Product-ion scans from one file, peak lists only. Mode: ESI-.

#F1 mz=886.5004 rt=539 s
# m/z,I(rel)
74.982,6
78.958,7
84.031,6
96.970,24
183.943,6
218.870,6
251.245,7
283.265,69
303.233,100
721.632,7
766.543,26
813.738,7

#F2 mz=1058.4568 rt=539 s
# m/z,I(rel)
78.959,5
96.970,8
108.002,5
198.918,11
216.929,31
281.249,100
442.762,5
541.437,5
742.540,32
765.129,5
862.500,56
916.727,5

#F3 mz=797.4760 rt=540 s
# m/z,I(rel)
78.959,9
89.945,4
147.968,5
152.180,5
152.996,41
281.249,100
307.261,6
317.305,6
389.151,5
396.298,5
417.243,26
435.251,5
438.937,6
654.133,5
699.502,30

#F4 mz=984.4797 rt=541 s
# m/z,I(rel)
69.012,5
78.959,7
82.097,5
96.970,33
144.130,6
198.918,10
283.265,55
303.233,100
642.130,6
766.543,54
874.615,7
879.540,7
886.501,28

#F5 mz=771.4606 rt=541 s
# m/z,I(rel)
77.059,6
78.959,24
96.960,7
96.969,7
152.996,70
241.246,5
255.233,100
281.249,74
304.037,5
391.226,43
409.236,11
417.242,20
435.252,6
507.685,7
507.763,5
516.106,5
673.486,48
693.686,7

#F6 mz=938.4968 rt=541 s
# m/z,I(rel)
72.979,5
96.969,7
127.018,4
164.957,6
266.808,5
281.249,100
589.108,6
742.538,37

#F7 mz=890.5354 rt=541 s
# m/z,I(rel)
78.959,17
96.970,17
140.012,7
152.996,4
196.038,5
241.012,16
259.244,4
283.265,67
284.267,4
303.233,93
305.248,59
307.265,48
308.267,14
309.280,46
329.213,7
329.249,100
411.163,4
792.559,79

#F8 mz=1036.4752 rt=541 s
# m/z,I(rel)
78.088,15
96.970,21
194.947,58
281.249,100
399.219,15
510.249,13
742.545,64

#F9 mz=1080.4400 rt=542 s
# m/z,I(rel)
74.943,5
78.959,22
96.969,37
112.084,5
198.918,25
216.927,7
281.249,100
300.866,24
303.862,5
318.877,10
742.543,27
862.506,13
964.452,11

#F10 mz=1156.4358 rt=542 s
# m/z,I(rel)
198.917,18
205.757,10
216.928,100
281.249,79
314.906,14
742.540,53
862.509,88

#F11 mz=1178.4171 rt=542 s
# m/z,I(rel)
96.970,22
106.090,12
216.928,19
225.240,12
281.248,100
300.868,29
318.321,13
318.878,28
336.888,27
384.797,15
460.961,12
678.445,14
742.546,50
964.446,48

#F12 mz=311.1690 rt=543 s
# m/z,I(rel)
96.131,1
149.096,1
183.013,3
195.776,1
311.169,100

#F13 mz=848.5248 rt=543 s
# m/z,I(rel)
78.959,12
193.844,8
305.248,100
331.264,91
750.547,37

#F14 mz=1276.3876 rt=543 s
# m/z,I(rel)
96.970,22
198.918,18
205.022,16
216.928,24
281.248,67
300.867,35
308.818,20
318.877,76
336.888,100
336.955,18
531.918,17
551.252,20
742.541,65
799.615,19
964.441,32
982.468,66

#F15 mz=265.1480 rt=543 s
# m/z,I(rel)
96.960,26
265.148,100

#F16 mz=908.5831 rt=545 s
# m/z,I(rel)
78.959,34
96.970,100
842.674,4

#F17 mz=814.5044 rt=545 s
# m/z,I(rel)
78.959,11
96.970,11
152.996,17
253.217,100
255.233,17
281.249,36
283.265,49
305.249,42
307.266,8
311.295,6
419.255,7
466.329,5
480.310,5
716.526,37
727.532,10
754.576,11

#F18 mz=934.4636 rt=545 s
# m/z,I(rel)
78.959,14
96.970,46
102.087,10
216.929,10
253.218,100
281.249,33
283.263,12
390.157,9
716.526,58
836.504,11

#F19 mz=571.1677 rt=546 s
# m/z,I(rel)
473.190,100
474.191,4

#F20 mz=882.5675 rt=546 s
# m/z,I(rel)
78.959,28
96.970,100
182.803,6
240.012,7
280.100,6
281.250,7
307.264,11
564.383,6
631.202,6
811.659,7

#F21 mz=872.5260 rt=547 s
# m/z,I(rel)
78.959,7
82.952,6
96.970,24
140.012,6
196.038,11
283.242,47
327.233,100
360.036,7
446.305,22
464.314,29
482.191,6
549.373,7
774.544,49

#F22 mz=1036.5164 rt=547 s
# m/z,I(rel)
78.959,31
96.970,100
126.009,5
132.844,5
176.936,25
194.947,22
235.785,4
281.249,6
491.754,5
627.314,5
840.557,10

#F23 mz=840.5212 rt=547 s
# m/z,I(rel)
78.959,27
96.970,32
140.012,4
152.996,42
253.218,10
255.233,14
279.233,28
281.249,100
282.250,5
283.265,84
305.249,12
307.265,33
309.282,5
333.281,23
337.312,11
419.257,22
437.269,10
469.273,5
473.303,4
742.543,34
753.548,25

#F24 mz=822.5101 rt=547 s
# m/z,I(rel)
305.249,100
306.252,4
436.284,13
724.530,21

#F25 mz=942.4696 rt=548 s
# m/z,I(rel)
78.959,5
96.970,14
198.918,5
216.929,8
305.249,100
436.285,12
724.530,31
844.496,15

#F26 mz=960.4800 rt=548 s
# m/z,I(rel)
73.882,5
78.959,14
96.970,52
146.028,6
181.148,7
198.918,42
216.928,15
255.234,9
279.233,41
281.249,100
283.265,32
307.265,34
359.206,8
384.757,7
629.060,7
644.124,8
723.447,7
742.543,83
862.507,35
953.836,7

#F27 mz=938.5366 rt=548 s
# m/z,I(rel)
78.959,30
96.970,100
152.996,16
168.086,4
176.936,15
194.947,7
281.249,5
283.265,30
307.265,5
333.281,7
419.251,4
742.540,14
753.547,20
840.574,5

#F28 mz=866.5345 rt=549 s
# m/z,I(rel)
78.959,21
96.970,25
152.996,20
279.233,11
281.249,86
307.265,100
309.281,12
335.295,4
337.312,28
361.311,9
768.558,37
779.560,12

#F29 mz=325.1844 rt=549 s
# m/z,I(rel)
61.911,1
64.899,1
81.097,1
85.017,1
183.012,1
196.094,1
325.185,100

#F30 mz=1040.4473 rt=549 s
# m/z,I(rel)
75.083,5
78.959,10
84.073,5
96.970,28
138.144,5
139.841,4
198.918,32
200.097,5
216.929,53
305.249,100
436.285,8
538.589,5
703.372,7
724.534,42
844.492,47

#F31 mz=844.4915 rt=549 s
# m/z,I(rel)
78.959,5
96.969,5
281.249,71
295.263,32
305.249,100
436.282,12
724.531,20
784.589,13

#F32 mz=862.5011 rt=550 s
# m/z,I(rel)
69.972,8
72.918,8
103.939,10
115.973,9
259.243,14
267.910,8
283.266,59
303.234,100
766.542,15
777.233,10

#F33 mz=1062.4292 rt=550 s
# m/z,I(rel)
77.076,10
78.959,20
96.970,70
112.054,11
216.929,15
300.866,18
305.248,100
436.283,19
528.015,15
724.530,63
791.069,14
844.487,20
946.440,27

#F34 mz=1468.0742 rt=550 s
# m/z,I(rel)
138.154,9
274.887,9
279.233,14
281.250,40
283.266,11
305.249,100
474.258,10
602.499,11
622.571,10
724.532,21
742.547,11
983.196,10
1310.153,12

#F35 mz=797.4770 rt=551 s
# m/z,I(rel)
78.959,13
96.969,7
152.996,46
256.206,6
281.249,100
300.285,6
355.091,6
417.240,37
435.250,11
472.489,7
626.583,8
699.496,13

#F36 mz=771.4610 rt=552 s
# m/z,I(rel)
62.011,5
78.959,32
94.926,6
96.970,7
152.996,52
230.957,8
255.233,100
281.249,98
282.252,14
283.259,9
307.264,14
308.267,37
309.268,8
391.226,24
409.237,11
417.242,29
663.225,8
673.482,63

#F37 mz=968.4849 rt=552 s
# m/z,I(rel)
78.959,23
96.970,49
176.936,7
198.918,14
216.929,5
305.249,100
331.264,5
444.288,4
462.302,7
750.547,46
832.633,4
870.514,23

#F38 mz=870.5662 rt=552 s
# m/z,I(rel)
78.959,26
96.970,100
229.192,5
305.249,92
608.641,6
750.545,23

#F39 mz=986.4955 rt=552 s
# m/z,I(rel)
78.959,8
85.967,5
96.970,29
198.918,11
216.929,6
249.100,5
279.234,7
281.248,75
307.265,100
460.398,6
650.940,7
671.569,7
768.558,65
880.023,7
888.517,32

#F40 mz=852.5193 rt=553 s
# m/z,I(rel)
257.844,6
269.249,12
283.264,36
291.233,100
305.250,47
559.026,6
754.540,46

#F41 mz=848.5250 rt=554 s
# m/z,I(rel)
305.249,100
462.300,12
750.548,21

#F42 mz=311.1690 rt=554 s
# m/z,I(rel)
78.009,1
89.031,1
183.013,3
262.272,1
311.169,100

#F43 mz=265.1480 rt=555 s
# m/z,I(rel)
96.960,27
265.148,100

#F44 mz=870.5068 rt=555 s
# m/z,I(rel)
78.959,10
96.969,25
114.064,4
119.096,4
201.770,5
241.848,5
305.249,100
336.077,5
376.723,5
531.223,5
750.544,24

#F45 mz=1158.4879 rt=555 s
# m/z,I(rel)
96.970,28
108.106,5
147.816,6
198.919,48
212.136,5
216.929,100
218.933,7
224.751,5
286.799,6
314.908,8
707.198,6
742.149,6
1062.841,7

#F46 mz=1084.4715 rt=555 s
# m/z,I(rel)
96.970,28
121.022,12
198.918,27
216.929,68
281.249,56
307.265,100
478.467,13
768.559,66
888.516,70

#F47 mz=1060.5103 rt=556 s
# m/z,I(rel)
78.959,13
96.970,44
158.999,8
163.128,7
198.918,64
216.928,100
918.766,8

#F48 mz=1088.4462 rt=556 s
# m/z,I(rel)
78.959,22
96.970,26
204.883,12
216.929,47
219.128,14
273.015,12
305.249,100
318.769,13
318.879,14
750.547,51
943.051,14

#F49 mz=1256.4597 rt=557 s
# m/z,I(rel)
96.970,17
176.936,10
194.948,9
198.918,48
216.928,100
221.073,8
314.907,18
492.343,8
801.593,8

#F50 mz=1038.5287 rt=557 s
# m/z,I(rel)
78.959,27
96.970,100
176.936,25
194.946,24
842.576,14

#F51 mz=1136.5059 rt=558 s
# m/z,I(rel)
78.959,38
94.894,17
96.970,100
160.042,18
161.060,18
194.947,63
300.870,19
319.082,18
388.022,18
842.569,33

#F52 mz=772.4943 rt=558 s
# m/z,I(rel)
78.959,6
227.202,21
255.233,100
436.283,9
674.516,25

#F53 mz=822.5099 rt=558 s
# m/z,I(rel)
78.958,6
96.970,6
113.146,5
194.818,5
305.249,100
436.283,11
437.762,6
724.530,25

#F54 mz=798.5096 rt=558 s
# m/z,I(rel)
78.959,6
96.970,6
255.233,77
281.249,100
282.252,6
436.283,6
462.300,4
700.531,33

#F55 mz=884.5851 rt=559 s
# m/z,I(rel)
78.959,26
96.970,100
103.872,6
278.017,6
281.250,6
438.333,6
631.822,6

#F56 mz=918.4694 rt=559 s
# m/z,I(rel)
78.959,11
84.048,5
96.970,29
136.098,6
198.918,24
207.818,6
255.233,59
281.249,100
700.529,46
716.179,8
820.496,12

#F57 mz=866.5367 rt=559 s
# m/z,I(rel)
78.959,9
96.970,12
152.996,4
279.233,12
281.249,22
283.264,44
305.249,100
307.265,40
309.281,7
768.560,38

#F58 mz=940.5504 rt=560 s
# m/z,I(rel)
78.959,22
96.970,100
176.936,14
194.947,14
281.249,21
696.976,5
722.643,4

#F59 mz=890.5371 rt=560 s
# m/z,I(rel)
78.959,10
108.089,4
151.024,4
152.996,7
223.000,6
241.013,38
274.966,5
281.248,6
283.265,100
285.259,18
309.281,56
329.249,77
419.259,6
480.304,5
567.949,5
792.565,37

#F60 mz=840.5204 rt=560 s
# m/z,I(rel)
78.959,7
96.970,20
102.969,4
152.996,40
174.065,5
196.038,4
259.995,4
279.233,100
281.249,50
283.265,91
302.855,4
303.232,6
307.265,20
333.281,19
339.328,5
419.257,16
437.266,8
453.669,4
644.489,5
742.534,30
753.550,9
780.589,6

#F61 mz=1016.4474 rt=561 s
# m/z,I(rel)
78.959,10
96.970,36
198.918,60
216.929,79
255.233,6
281.250,100
436.284,10
700.536,45
748.363,6
757.553,6
820.495,67
846.502,6

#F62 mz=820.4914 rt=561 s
# m/z,I(rel)
255.233,15
281.249,100
436.281,5
700.530,25

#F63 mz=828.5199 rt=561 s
# m/z,I(rel)
140.011,4
152.996,6
255.234,4
267.234,20
269.249,27
281.249,100
283.264,4
295.265,11
730.545,25

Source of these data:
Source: Homo sapiens
Instrument: Thermo Q Exactive Orbitrap
Extract: butanol-methanol (1:1)
Material: LNCaP AI cells
Strain: LNCaP AI
Method: negative polarity, reversed-phase C18
Sample: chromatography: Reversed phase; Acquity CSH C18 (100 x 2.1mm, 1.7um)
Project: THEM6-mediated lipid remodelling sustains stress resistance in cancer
